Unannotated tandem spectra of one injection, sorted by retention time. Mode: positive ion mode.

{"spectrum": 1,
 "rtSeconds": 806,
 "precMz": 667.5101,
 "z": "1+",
 "m_z": [667.5073],
 "h": [100]}

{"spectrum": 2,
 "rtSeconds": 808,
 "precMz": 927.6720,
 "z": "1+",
 "m_z": [927.6676,927.8239,927.8986],
 "h": [100,5,4]}

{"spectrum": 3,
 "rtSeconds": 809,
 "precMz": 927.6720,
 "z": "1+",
 "m_z": [927.6679,927.8253,927.8995],
 "h": [100,4,3]}

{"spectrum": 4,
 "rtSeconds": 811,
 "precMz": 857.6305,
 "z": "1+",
 "m_z": [857.6263,857.8323],
 "h": [100,3]}

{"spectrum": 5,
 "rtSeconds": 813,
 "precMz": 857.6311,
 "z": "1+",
 "m_z": [857.6270,857.8333],
 "h": [100,3]}

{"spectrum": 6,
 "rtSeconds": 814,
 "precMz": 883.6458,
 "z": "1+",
 "m_z": [883.6421],
 "h": [100]}

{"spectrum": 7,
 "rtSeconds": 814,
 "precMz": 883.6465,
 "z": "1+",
 "m_z": [883.6428,883.7919,883.8565],
 "h": [100,4,4]}

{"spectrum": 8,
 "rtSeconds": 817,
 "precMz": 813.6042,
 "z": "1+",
 "m_z": [813.6008,813.7294,813.7908],
 "h": [100,4,4]}

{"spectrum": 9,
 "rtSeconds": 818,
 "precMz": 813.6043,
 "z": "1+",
 "m_z": [813.6007,813.7294,813.7903],
 "h": [100,3,4]}

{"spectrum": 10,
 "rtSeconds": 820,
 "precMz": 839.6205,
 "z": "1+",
 "m_z": [839.6166,839.8158],
 "h": [100,3]}

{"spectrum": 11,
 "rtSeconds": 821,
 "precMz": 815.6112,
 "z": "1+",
 "m_z": [91.8578,152.0208,185.0175,199.0529,214.8152,253.1310,597.2067,606.9245,623.5568,815.6077],
 "h": [1,1,1,1,1,1,1,1,1,100]}

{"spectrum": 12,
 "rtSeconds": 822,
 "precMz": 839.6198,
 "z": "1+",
 "m_z": [839.6166,839.7527,839.8157],
 "h": [100,4,4]}

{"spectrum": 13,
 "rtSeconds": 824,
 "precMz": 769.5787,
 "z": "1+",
 "m_z": [769.5751,769.7498],
 "h": [100,3]}

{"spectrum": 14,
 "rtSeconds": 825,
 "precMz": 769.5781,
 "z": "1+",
 "m_z": [769.5750],
 "h": [100]}

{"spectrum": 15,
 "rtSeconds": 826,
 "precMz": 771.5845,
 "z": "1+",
 "m_z": [770.5784,770.7537,771.5818,771.6998,771.7578],
 "h": [100,3,52,1,2]}

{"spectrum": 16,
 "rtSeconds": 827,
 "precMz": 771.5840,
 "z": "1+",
 "m_z": [770.5779,771.5814,771.7562],
 "h": [100,94,3]}

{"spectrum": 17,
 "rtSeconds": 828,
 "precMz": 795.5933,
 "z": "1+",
 "m_z": [227.1992,555.2183,569.2297,795.5899],
 "h": [1,1,1,100]}

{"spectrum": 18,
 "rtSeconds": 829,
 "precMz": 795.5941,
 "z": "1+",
 "m_z": [795.5904],
 "h": [100]}

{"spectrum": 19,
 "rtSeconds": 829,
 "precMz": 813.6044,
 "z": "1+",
 "m_z": [149.9875,557.3591,585.3860,586.3896,613.4207,813.5995],
 "h": [1,1,2,1,2,100]}

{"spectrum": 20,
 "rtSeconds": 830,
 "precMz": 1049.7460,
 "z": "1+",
 "m_z": [68.0773,97.9510,102.0626,182.8332,216.8779,292.3604,776.2687,796.4235,816.2407,1049.7395],
 "h": [1,1,1,2,1,1,1,1,1,100]}

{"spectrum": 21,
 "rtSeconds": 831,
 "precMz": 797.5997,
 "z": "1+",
 "m_z": [225.2141,234.0216,234.0456,268.0562,288.1718,326.1365,555.2192,569.2318,601.4950,797.5966],
 "h": [1,1,1,1,1,1,1,1,1,100]}

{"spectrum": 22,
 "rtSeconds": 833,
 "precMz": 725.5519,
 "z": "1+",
 "m_z": [725.5494,725.7089],
 "h": [100,3]}

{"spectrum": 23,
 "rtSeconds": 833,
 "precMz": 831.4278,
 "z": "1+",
 "m_z": [270.9843,273.1785,321.1778,329.0257,355.0676,555.2175,556.2205,603.2171,604.2197,831.4240],
 "h": [25,11,12,16,12,100,26,66,18,60]}

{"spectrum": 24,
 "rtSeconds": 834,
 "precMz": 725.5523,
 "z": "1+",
 "m_z": [725.5493,725.7088],
 "h": [100,3]}

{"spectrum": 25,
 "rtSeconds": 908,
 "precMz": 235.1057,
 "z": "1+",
 "m_z": [111.0527,151.0381,175.0748,175.1115,179.1063,189.1271,207.1009,217.0851,217.1219,235.1060],
 "h": [16,50,4,4,5,5,4,4,6,100]}

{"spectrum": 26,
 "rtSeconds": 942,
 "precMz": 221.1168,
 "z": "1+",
 "m_z": [133.1006,161.0592,161.0949,165.0534,175.0738,175.1107,179.1053,193.1212,203.1052,221.1141],
 "h": [4,5,7,25,6,6,24,7,7,100]}

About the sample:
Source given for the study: environmental samples
Instrument: LTQ Orbitrap Elite
Study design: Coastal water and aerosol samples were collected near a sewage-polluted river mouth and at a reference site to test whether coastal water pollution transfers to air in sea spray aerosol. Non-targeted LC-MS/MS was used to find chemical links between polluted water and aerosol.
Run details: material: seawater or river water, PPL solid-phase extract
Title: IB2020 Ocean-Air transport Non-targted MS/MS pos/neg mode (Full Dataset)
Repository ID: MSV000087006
